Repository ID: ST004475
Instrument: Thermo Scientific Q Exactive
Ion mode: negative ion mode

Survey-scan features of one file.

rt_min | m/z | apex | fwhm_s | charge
12.61 | 177.077 | 4.4e4 | 184 | -
12.65 | 140.963 | 2.2e5 | 6 | -
12.66 | 105.955 | 5.4e4 | 4 | -
12.69 | 156.999 | 8.2e4 | 11 | -
12.69 | 204.971 | 5.7e4 | 92 | -
12.69 | 220.996 | 3.3e4 | 58 | -
12.70 | 189.077 | 3.5e4 | 175 | -
12.72 | 234.976 | 8.3e4 | 182 | -
12.72 | 96.939 | 6.3e4 | 4 | -
12.72 | 83.001 | 3.9e4 | 4 | -
12.73 | 236.971 | 3.1e4 | 62 | -
12.74 | 246.981 | 5.5e4 | 91 | -
12.74 | 203.093 | 3.7e4 | 210 | -
12.75 | 158.989 | 4.9e4 | 201 | -
12.75 | 83.049 | 4.4e4 | 31 | -
12.78 | 205.072 | 4.9e4 | 51 | -
12.78 | 83.001 | 4.4e4 | 4 | -
12.80 | 161.046 | 1.2e5 | 39 | -
12.80 | 282.958 | 8.2e4 | 126 | -
12.81 | 131.035 | 1.0e5 | 54 | -
12.81 | 175.061 | 7.6e4 | 182 | -
12.81 | 105.955 | 5.4e4 | 11 | -
12.82 | 141.070 | 1.9e5 | 3 | -
12.82 | 136.863 | 3.3e4 | 3 | -
12.83 | 165.019 | 1.1e5 | 212 | -
12.84 | 117.020 | 3.5e5 | 52 | -
12.85 | 132.982 | 4.3e4 | 34 | -
12.86 | 142.996 | 5.4e4 | 29 | -
12.88 | 115.004 | 8.9e4 | 26 | -
12.88 | 191.056 | 6.6e4 | 48 | -
12.88 | 177.040 | 6.4e4 | 15 | -
12.89 | 103.004 | 3.6e5 | 32 | 1
12.89 | 203.056 | 4.1e4 | 14 | -
12.90 | 98.972 | 4.9e4 | 10 | -
12.91 | 122.033 | 1.7e5 | 10 | -
12.94 | 189.040 | 4.0e4 | 15 | -
12.94 | 171.911 | 3.1e4 | 12 | -
12.95 | 175.025 | 4.4e4 | 10 | -
12.97 | 118.994 | 6.6e4 | 2 | -
12.97 | 119.077 | 6.3e4 | 2 | -
12.97 | 92.035 | 5.0e4 | 2 | -
12.97 | 105.955 | 4.7e4 | 9 | -
12.97 | 118.051 | 4.2e4 | 3 | -
12.97 | 154.941 | 3.2e4 | 13 | -
12.98 | 96.939 | 9.5e4 | 6 | -
12.98 | 98.956 | 3.1e4 | 12 | -
12.99 | 97.000 | 1.2e5 | 11 | -
12.99 | 156.999 | 9.9e4 | 10 | -
13.00 | 141.071 | 1.7e5 | 11 | -
13.00 | 196.976 | 3.5e4 | 7 | -
13.02 | 156.999 | 1.0e5 | 3 | -
13.02 | 155.064 | 3.6e4 | 7 | -
13.03 | 121.032 | 5.6e4 | 7 | -
13.03 | 114.934 | 5.6e4 | 12 | -
13.04 | 158.939 | 3.2e5 | 12 | -
13.04 | 134.895 | 2.5e5 | 9 | -
13.04 | 111.009 | 1.8e5 | 21 | -
13.04 | 117.929 | 1.2e5 | 11 | -
13.04 | 196.895 | 8.0e4 | 8 | -
13.04 | 136.892 | 7.2e4 | 9 | -
13.05 | 99.926 | 1.7e5 | 50 | -
13.05 | 160.935 | 1.6e5 | 10 | -
13.05 | 159.939 | 7.5e4 | 10 | -
13.05 | 505.988 | 7.1e4 | 22 | -
13.05 | 195.906 | 6.5e4 | 9 | -
13.05 | 115.921 | 4.8e4 | 10 | -
13.05 | 236.953 | 3.8e4 | 11 | -
13.07 | 174.947 | 2.2e5 | 40 | -
13.08 | 294.993 | 4.5e4 | 21 | -
13.08 | 174.934 | 3.3e4 | 12 | -
13.09 | 194.946 | 2.6e5 | 26 | -
13.09 | 314.906 | 6.1e4 | 24 | -
13.09 | 83.001 | 3.4e4 | 6 | -
13.10 | 213.150 | 1.1e5 | 2 | -
13.10 | 158.082 | 9.0e4 | 2 | -
13.10 | 269.212 | 8.1e4 | 2 | -
13.10 | 144.067 | 7.7e4 | 2 | -
13.10 | 297.244 | 7.0e4 | 7 | -
13.10 | 271.228 | 6.1e4 | 2 | -
13.10 | 124.052 | 5.9e4 | 2 | -
13.10 | 173.118 | 4.8e4 | 2 | -
13.11 | 155.063 | 3.8e4 | 24 | -
13.11 | 78.981 | 3.2e4 | 17 | -
13.12 | 97.000 | 1.1e5 | 10 | -
13.12 | 176.936 | 1.0e5 | 27 | -
13.12 | 98.974 | 6.9e4 | 44 | -
13.12 | 159.965 | 6.5e4 | 22 | -
13.12 | 336.887 | 6.3e4 | 27 | -
13.14 | 96.939 | 1.2e5 | 4 | -
13.15 | 96.960 | 2.2e5 | 4 | -
13.15 | 140.963 | 1.6e5 | 4 | -
13.15 | 78.936 | 3.1e4 | 29 | -
13.18 | 141.071 | 1.3e5 | 7 | -
13.18 | 97.001 | 9.6e4 | 8 | -
13.18 | 105.955 | 4.1e4 | 27 | -
13.18 | 83.050 | 3.3e4 | 9 | -
13.20 | 96.939 | 1.1e5 | 9 | -
13.20 | 154.940 | 3.8e4 | 38 | -
13.23 | 140.963 | 1.7e5 | 13 | -
13.23 | 83.001 | 4.0e4 | 37 | -
13.23 | 303.233 | 3.4e4 | 4 | -
13.25 | 141.070 | 1.6e5 | 20 | -
13.29 | 156.999 | 1.2e5 | 27 | -
13.32 | 171.139 | 9.9e4 | 389 | -
13.35 | 141.071 | 1.5e5 | 7 | -
13.38 | 141.070 | 1.6e5 | 8 | -
13.42 | 140.963 | 1.6e5 | 3 | -
13.43 | 158.082 | 5.7e4 | 3 | -
13.43 | 255.197 | 3.8e4 | 4 | -
13.52 | 83.049 | 3.4e4 | 21 | -
13.52 | 154.941 | 3.2e4 | 3 | -
13.54 | 141.071 | 1.6e5 | 9 | -
13.57 | 96.939 | 7.5e4 | 28 | -
13.61 | 105.955 | 3.6e4 | 8 | -
13.67 | 140.963 | 1.6e5 | 12 | -
13.67 | 83.001 | 4.0e4 | 26 | -
13.72 | 141.070 | 1.6e5 | 4 | -
13.72 | 97.000 | 6.4e4 | 6 | -
13.72 | 155.063 | 3.8e4 | 6 | -
13.74 | 105.955 | 4.5e4 | 6 | -
13.78 | 98.974 | 4.2e4 | 23 | -
13.83 | 129.092 | 6.0e4 | 173 | -
13.85 | 154.940 | 4.0e4 | 18 | -
13.86 | 140.963 | 1.6e5 | 9 | -
13.86 | 156.999 | 1.2e5 | 25 | -
13.88 | 105.955 | 3.0e4 | 8 | -
13.93 | 141.070 | 1.4e5 | 5 | -
13.95 | 98.974 | 3.8e4 | 6 | -
14.01 | 141.071 | 1.7e5 | 5 | -
14.01 | 83.049 | 4.3e4 | 5 | -
14.12 | 97.000 | 5.3e4 | 7 | -
14.12 | 105.955 | 3.9e4 | 17 | -
14.12 | 155.064 | 3.6e4 | 15 | -
14.12 | 83.001 | 3.4e4 | 3 | -
14.13 | 98.974 | 3.4e4 | 6 | -
14.16 | 83.001 | 3.8e4 | 4 | -
14.17 | 140.964 | 1.6e5 | 8 | -
14.18 | 141.070 | 1.3e5 | 6 | -
14.19 | 97.000 | 5.2e4 | 3 | -
14.19 | 98.974 | 3.3e4 | 9 | -
14.20 | 118.993 | 3.2e4 | 10 | -
14.22 | 140.964 | 1.7e5 | 9 | -
14.22 | 96.939 | 5.5e4 | 17 | -
14.22 | 154.940 | 4.0e4 | 16 | -
14.22 | 83.001 | 3.9e4 | 4 | -
14.25 | 119.077 | 5.2e4 | 4 | -
14.25 | 118.051 | 3.3e4 | 3 | -
14.41 | 141.070 | 1.6e5 | 10 | -
14.43 | 181.009 | 8.5e4 | 127 | -
14.47 | 105.955 | 3.8e4 | 12 | -
14.48 | 97.001 | 4.7e4 | 14 | -
14.48 | 98.974 | 3.0e4 | 3 | -
14.56 | 156.999 | 1.2e5 | 42 | -
14.57 | 105.955 | 4.1e4 | 26 | -
14.60 | 155.064 | 3.8e4 | 18 | -
14.65 | 140.963 | 1.6e5 | 12 | -
14.65 | 96.939 | 4.8e4 | 29 | -
14.70 | 118.994 | 3.8e4 | 16 | -
14.72 | 83.050 | 3.3e4 | 16 | -
14.73 | 140.963 | 1.6e5 | 4 | -
14.73 | 154.940 | 3.9e4 | 23 | -
14.85 | 140.964 | 1.6e5 | 22 | -
14.88 | 162.960 | 4.1e4 | 107 | -
14.94 | 141.070 | 1.6e5 | 7 | -
14.94 | 280.957 | 3.0e4 | 118 | -
15.02 | 96.939 | 4.5e4 | 15 | -
15.04 | 141.071 | 1.6e5 | 13 | -
15.05 | 146.966 | 2.2e5 | 131 | -
15.05 | 98.974 | 3.1e4 | 16 | -
15.06 | 204.971 | 6.3e4 | 114 | -
15.12 | 246.981 | 4.5e4 | 110 | -
15.13 | 140.963 | 1.4e5 | 8 | -
15.13 | 198.954 | 4.7e4 | 145 | -
15.19 | 141.071 | 1.2e5 | 4 | -
15.19 | 83.001 | 3.3e4 | 4 | -
15.21 | 97.001 | 4.6e4 | 8 | -
15.21 | 83.049 | 3.8e4 | 8 | -
15.23 | 156.999 | 1.3e5 | 44 | -
15.30 | 140.963 | 1.7e5 | 10 | -
15.36 | 83.049 | 4.9e4 | 14 | -
15.37 | 116.035 | 1.8e5 | 2 | -
15.37 | 159.066 | 1.5e5 | 18 | -
15.37 | 158.082 | 1.4e5 | 2 | -
15.37 | 130.051 | 1.3e5 | 2 | -
15.37 | 144.067 | 1.2e5 | 2 | -
15.37 | 172.098 | 1.0e5 | 3 | -
15.37 | 134.865 | 8.9e4 | 55 | -
15.37 | 92.034 | 7.1e4 | 2 | -
15.37 | 271.228 | 5.6e4 | 2 | -
15.37 | 186.114 | 4.9e4 | 2 | -
15.37 | 127.015 | 4.0e4 | 3 | -
15.37 | 83.001 | 3.3e4 | 5 | -
15.37 | 169.051 | 3.0e4 | 22 | -
15.38 | 132.868 | 1.4e5 | 140 | -
15.38 | 134.866 | 5.0e4 | 100 | -
15.40 | 156.999 | 1.0e5 | 4 | -
15.42 | 140.963 | 1.6e5 | 4 | -
15.42 | 205.072 | 4.8e4 | 23 | -
15.42 | 224.803 | 4.3e4 | 15 | -
15.43 | 141.070 | 1.9e5 | 15 | -
